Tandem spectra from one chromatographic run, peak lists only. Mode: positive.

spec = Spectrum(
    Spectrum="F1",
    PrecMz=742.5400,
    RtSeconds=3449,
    msms=[(157.122, 28), (175.133, 75), (184.073, 100), (233.175, 33), (299.061, 40), (359.028, 19), (413.265, 43), (447.293, 20), (488.394, 21), (505.334, 22), (563.377, 20), (621.419, 24), (679.460, 23), (737.501, 25)]
)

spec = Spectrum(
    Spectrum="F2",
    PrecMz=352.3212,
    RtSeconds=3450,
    msms=[(57.071, 44), (67.055, 52), (69.071, 50), (71.086, 39), (81.070, 94), (83.086, 46), (85.102, 17), (95.086, 100), (97.102, 33), (107.086, 17), (109.102, 59), (121.101, 23), (123.117, 28), (130.159, 29)]
)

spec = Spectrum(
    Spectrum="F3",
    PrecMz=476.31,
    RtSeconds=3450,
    msms=[(133.086, 100), (149.023, 21), (171.102, 12), (177.088, 13), (177.112, 28), (207.101, 11), (299.190, 9), (311.190, 8), (313.204, 21), (313.273, 10), (328.181, 17), (331.214, 12), (341.237, 10), (474.320, 9)]
)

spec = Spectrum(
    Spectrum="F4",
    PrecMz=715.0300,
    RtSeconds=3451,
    msms=[(227.199, 7), (233.174, 12), (259.242, 12), (309.277, 5), (361.272, 8), (460.399, 67), (461.402, 32), (462.407, 8), (474.416, 84), (475.420, 40), (476.423, 7), (563.465, 20), (564.469, 8), (712.644, 100)]
)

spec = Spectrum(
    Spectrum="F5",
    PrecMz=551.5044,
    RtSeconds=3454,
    msms=[(57.034, 19), (57.071, 47), (59.050, 100), (67.055, 16), (69.071, 30), (71.086, 42), (81.071, 40), (83.086, 33), (85.102, 23), (87.045, 17), (95.086, 48), (97.102, 23), (109.102, 30), (117.091, 15)]
)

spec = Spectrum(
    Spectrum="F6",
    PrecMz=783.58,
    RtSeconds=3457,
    msms=[(233.174, 8), (301.141, 9), (389.250, 7), (393.297, 100), (394.300, 27), (413.266, 51), (414.269, 14), (447.292, 9), (505.334, 9), (563.377, 9), (621.419, 9), (679.459, 8), (737.500, 8)]
)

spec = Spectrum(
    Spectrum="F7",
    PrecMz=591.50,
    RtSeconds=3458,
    msms=[(163.148, 11), (175.133, 33), (219.211, 13), (233.174, 17), (256.263, 13), (285.009, 24), (309.325, 11), (310.310, 46), (327.289, 18), (353.128, 12), (355.069, 19), (413.265, 15), (441.296, 21), (591.496, 100)]
)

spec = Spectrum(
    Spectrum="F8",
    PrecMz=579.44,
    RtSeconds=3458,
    msms=[(175.133, 26), (233.175, 14), (278.284, 17), (290.284, 48), (291.287, 12), (313.273, 100), (314.276, 18), (323.257, 16), (389.251, 16), (447.293, 19), (505.336, 12), (561.488, 17), (563.377, 11), (577.480, 46)]
)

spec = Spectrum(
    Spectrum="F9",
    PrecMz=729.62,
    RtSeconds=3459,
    msms=[(225.091, 38), (233.174, 79), (251.106, 28), (309.279, 42), (313.203, 28), (341.268, 33), (393.297, 53), (413.264, 27), (488.395, 25), (489.398, 49), (577.481, 34), (621.420, 34), (679.461, 35), (727.629, 100)]
)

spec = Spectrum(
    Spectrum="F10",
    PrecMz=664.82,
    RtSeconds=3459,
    msms=[(189.164, 9), (233.174, 8), (259.242, 53), (260.245, 9), (361.273, 54), (362.277, 12), (439.203, 32), (440.206, 9), (495.267, 100), (496.270, 43), (497.273, 9), (551.330, 30), (552.333, 13), (647.503, 10)]
)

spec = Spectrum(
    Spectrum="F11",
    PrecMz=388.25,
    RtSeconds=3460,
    msms=[(111.044, 55), (129.055, 100), (130.058, 7), (133.086, 22), (147.065, 27), (223.064, 16), (225.043, 12), (285.009, 58), (286.010, 15), (287.007, 9), (299.061, 18), (355.070, 55), (356.070, 21), (357.068, 14)]
)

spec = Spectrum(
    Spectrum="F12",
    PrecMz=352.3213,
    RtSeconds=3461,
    msms=[(57.071, 40), (67.055, 48), (69.071, 46), (71.086, 34), (81.070, 91), (83.086, 43), (93.070, 17), (95.086, 100), (97.102, 33), (107.086, 15), (109.102, 58), (121.101, 22), (123.117, 30), (130.159, 18)]
)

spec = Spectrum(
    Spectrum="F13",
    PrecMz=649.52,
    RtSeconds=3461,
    msms=[(259.242, 10), (291.114, 7), (312.325, 5), (347.176, 16), (348.180, 5), (361.273, 4), (385.229, 5), (389.268, 5), (391.283, 5), (441.291, 30), (442.294, 13), (591.395, 8), (592.399, 4), (647.457, 100)]
)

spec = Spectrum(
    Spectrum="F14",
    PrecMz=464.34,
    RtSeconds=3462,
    msms=[(133.086, 7), (135.117, 10), (149.023, 100), (149.132, 6), (167.034, 12), (167.056, 5), (225.042, 6), (313.204, 10), (331.215, 7), (359.028, 35), (360.029, 16), (361.025, 13), (385.292, 15), (389.217, 9)]
)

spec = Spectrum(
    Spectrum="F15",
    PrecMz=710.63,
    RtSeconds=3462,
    msms=[(460.400, 9), (472.399, 26), (473.403, 8), (474.415, 100), (710.630, 24)]
)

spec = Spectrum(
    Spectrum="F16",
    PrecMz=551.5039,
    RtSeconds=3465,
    msms=[(57.034, 17), (57.071, 76), (59.050, 100), (67.055, 26), (69.071, 46), (71.086, 60), (81.071, 58), (83.086, 54), (85.102, 35), (87.045, 16), (95.086, 89), (97.102, 33), (109.102, 56), (123.117, 21)]
)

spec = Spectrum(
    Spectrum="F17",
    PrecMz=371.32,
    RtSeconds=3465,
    msms=[(111.044, 58), (129.055, 82), (130.058, 5), (147.065, 14), (268.263, 11), (268.978, 12), (285.009, 100), (286.010, 26), (287.007, 17), (299.061, 8), (343.081, 5), (355.070, 19), (356.070, 8), (357.068, 5)]
)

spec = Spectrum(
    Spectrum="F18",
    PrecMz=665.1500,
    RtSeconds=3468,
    msms=[(189.163, 10), (259.242, 62), (311.294, 10), (361.273, 51), (362.276, 11), (363.288, 33), (439.203, 31), (440.206, 11), (495.266, 100), (496.269, 41), (497.272, 9), (551.328, 26), (552.331, 14), (649.517, 9)]
)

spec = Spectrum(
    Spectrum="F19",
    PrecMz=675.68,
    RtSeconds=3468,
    msms=[(227.200, 10), (233.174, 28), (283.262, 13), (303.304, 54), (304.308, 14), (313.273, 10), (321.315, 59), (322.318, 15), (338.341, 100), (339.345, 28), (340.356, 22), (563.379, 10), (621.419, 11), (673.338, 19)]
)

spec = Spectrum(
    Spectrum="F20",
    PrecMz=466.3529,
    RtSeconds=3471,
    msms=[(57.071, 28), (59.050, 15), (69.071, 14), (71.086, 28), (74.061, 44), (74.097, 100), (76.076, 51), (81.070, 10), (83.086, 12), (85.102, 13), (89.060, 20), (95.086, 12), (130.159, 17), (149.023, 38)]
)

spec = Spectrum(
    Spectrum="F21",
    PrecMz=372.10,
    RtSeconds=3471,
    msms=[(111.044, 63), (129.055, 87), (130.058, 6), (147.065, 15), (268.263, 15), (268.978, 12), (285.009, 100), (286.010, 29), (287.007, 18), (299.062, 8), (343.081, 5), (355.070, 17), (356.070, 7), (357.068, 5)]
)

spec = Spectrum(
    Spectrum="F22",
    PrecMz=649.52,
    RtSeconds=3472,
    msms=[(259.242, 10), (291.114, 6), (347.177, 15), (348.180, 4), (385.229, 6), (389.269, 5), (441.291, 29), (442.295, 12), (591.396, 8), (592.400, 5), (647.458, 100)]
)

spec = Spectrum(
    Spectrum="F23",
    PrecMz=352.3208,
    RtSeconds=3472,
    msms=[(57.071, 42), (67.055, 53), (69.071, 49), (71.086, 36), (81.070, 92), (83.086, 44), (93.070, 15), (95.086, 100), (97.102, 34), (107.086, 16), (109.102, 61), (121.101, 22), (123.117, 29), (135.117, 20)]
)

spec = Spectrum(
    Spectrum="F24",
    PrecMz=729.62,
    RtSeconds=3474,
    msms=[(225.090, 46), (233.175, 72), (251.106, 35), (309.279, 37), (341.268, 51), (393.298, 58), (413.266, 30), (447.291, 27), (474.420, 40), (475.424, 45), (505.337, 26), (621.417, 34), (679.460, 32), (727.649, 100)]
)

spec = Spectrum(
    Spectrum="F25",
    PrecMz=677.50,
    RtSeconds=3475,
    msms=[(233.175, 44), (264.268, 15), (283.261, 16), (303.304, 55), (304.308, 18), (321.315, 59), (322.318, 20), (338.341, 100), (339.345, 32), (340.356, 38), (447.293, 23), (505.335, 20), (563.378, 21), (621.419, 20)]
)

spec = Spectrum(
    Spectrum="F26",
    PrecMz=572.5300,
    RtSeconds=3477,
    msms=[(175.133, 20), (182.190, 27), (233.174, 9), (283.263, 12), (299.258, 63), (300.261, 15), (313.273, 63), (314.277, 23), (413.266, 15), (535.472, 11), (537.488, 100), (538.491, 44), (539.494, 9), (552.507, 12)]
)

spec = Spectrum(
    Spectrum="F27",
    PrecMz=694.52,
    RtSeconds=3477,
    msms=[(227.200, 18), (233.174, 63), (291.216, 17), (301.141, 21), (309.278, 35), (311.294, 74), (413.266, 100), (414.269, 31), (447.293, 15), (505.335, 20), (563.378, 17), (579.355, 16), (621.418, 23), (679.461, 18)]
)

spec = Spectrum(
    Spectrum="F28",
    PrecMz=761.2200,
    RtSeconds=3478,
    msms=[(167.055, 25), (184.073, 76), (225.043, 25), (239.095, 28), (285.009, 16), (299.061, 100), (300.062, 57), (301.059, 45), (344.975, 21), (345.976, 15), (355.069, 13), (359.028, 52), (360.028, 38), (361.026, 31)]
)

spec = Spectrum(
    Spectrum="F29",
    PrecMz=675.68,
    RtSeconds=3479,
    msms=[(227.201, 7), (233.174, 29), (291.216, 8), (303.304, 55), (304.308, 15), (321.315, 54), (322.318, 14), (338.341, 100), (339.345, 24), (340.357, 20), (505.333, 9), (563.379, 9), (621.419, 12), (673.342, 12)]
)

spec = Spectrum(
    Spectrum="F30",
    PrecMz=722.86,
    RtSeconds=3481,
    msms=[(227.200, 20), (233.174, 100), (291.215, 26), (389.250, 28), (413.266, 62), (447.293, 42), (472.400, 69), (495.265, 74), (505.334, 46), (551.328, 50), (563.377, 47), (621.418, 48), (679.459, 61), (680.461, 23)]
)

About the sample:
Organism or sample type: Theonella swinhoei
Acquired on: Q Exactive
Preparation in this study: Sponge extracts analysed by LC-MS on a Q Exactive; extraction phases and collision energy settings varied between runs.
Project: Theonella swinhoei (white chemotype)
Accession: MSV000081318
